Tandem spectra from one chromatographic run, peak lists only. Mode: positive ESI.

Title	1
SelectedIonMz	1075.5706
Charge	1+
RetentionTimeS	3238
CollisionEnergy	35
629.401  735
642.880  614
960.410  998
993.718  682
1001.961  799
1013.700  727
1024.411  999
1038.184  939
1056.018  627
1057.612  896

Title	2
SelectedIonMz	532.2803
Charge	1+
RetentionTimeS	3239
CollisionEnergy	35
189.095  31
228.162  37
246.148  55
286.983  32
344.148  355
359.178  994
401.112  999
485.925  41
513.605  98
514.263  799

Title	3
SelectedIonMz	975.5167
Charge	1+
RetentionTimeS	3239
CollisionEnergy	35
765.627  999
864.194  977
883.087  747
900.818  785
912.763  919
923.270  851
944.090  741
950.002  691
958.547  963
959.477  894

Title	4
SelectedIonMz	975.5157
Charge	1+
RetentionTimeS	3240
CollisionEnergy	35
615.360  871
633.012  826
715.532  724
716.515  575
813.213  802
843.398  511
844.537  721
930.043  532
931.236  525
957.378  999

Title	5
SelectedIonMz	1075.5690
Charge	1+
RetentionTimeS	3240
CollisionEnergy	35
712.540  551
725.507  685
871.674  567
915.678  821
934.083  666
1025.274  520
1030.871  729
1043.923  767
1056.840  999
1062.086  607

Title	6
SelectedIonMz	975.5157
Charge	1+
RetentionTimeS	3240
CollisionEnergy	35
811.380  360
864.547  212
869.035  202
911.583  223
922.028  253
926.713  475
947.688  416
958.991  232
964.902  349
968.558  999

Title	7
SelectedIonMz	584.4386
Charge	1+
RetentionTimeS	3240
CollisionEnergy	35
227.079  103
295.149  35
340.164  355
358.229  61
425.230  307
453.214  999
538.398  43
566.310  203

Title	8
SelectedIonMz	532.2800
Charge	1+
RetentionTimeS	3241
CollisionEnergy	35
228.037  40
246.090  37
270.061  39
287.016  47
328.165  33
344.062  229
359.294  999
367.045  24
401.028  718
514.084  701

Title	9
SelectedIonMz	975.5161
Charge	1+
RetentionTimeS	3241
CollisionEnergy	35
615.278  488
633.463  818
645.581  707
716.391  485
739.241  379
811.669  386
815.700  441
829.692  443
844.348  466
957.798  999

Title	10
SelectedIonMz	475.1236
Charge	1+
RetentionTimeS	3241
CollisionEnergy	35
205.023  22
271.067  999
326.202  40
457.345  49

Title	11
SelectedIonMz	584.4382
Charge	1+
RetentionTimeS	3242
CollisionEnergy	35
227.052  97
295.091  51
340.114  361
358.265  67
425.275  315
452.724  89
453.350  999
538.221  41
566.396  219

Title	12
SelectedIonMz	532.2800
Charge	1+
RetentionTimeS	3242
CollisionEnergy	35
246.142  53
269.241  32
270.270  31
287.014  31
344.120  271
359.242  999
401.136  726
486.108  36
513.541  73
514.271  702

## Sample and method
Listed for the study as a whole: food metagenome, blank sample
Mass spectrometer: LTQ-FT (Thermo Fisher Scientific)
Sample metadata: organism: food metagenome; food: Natto
Study: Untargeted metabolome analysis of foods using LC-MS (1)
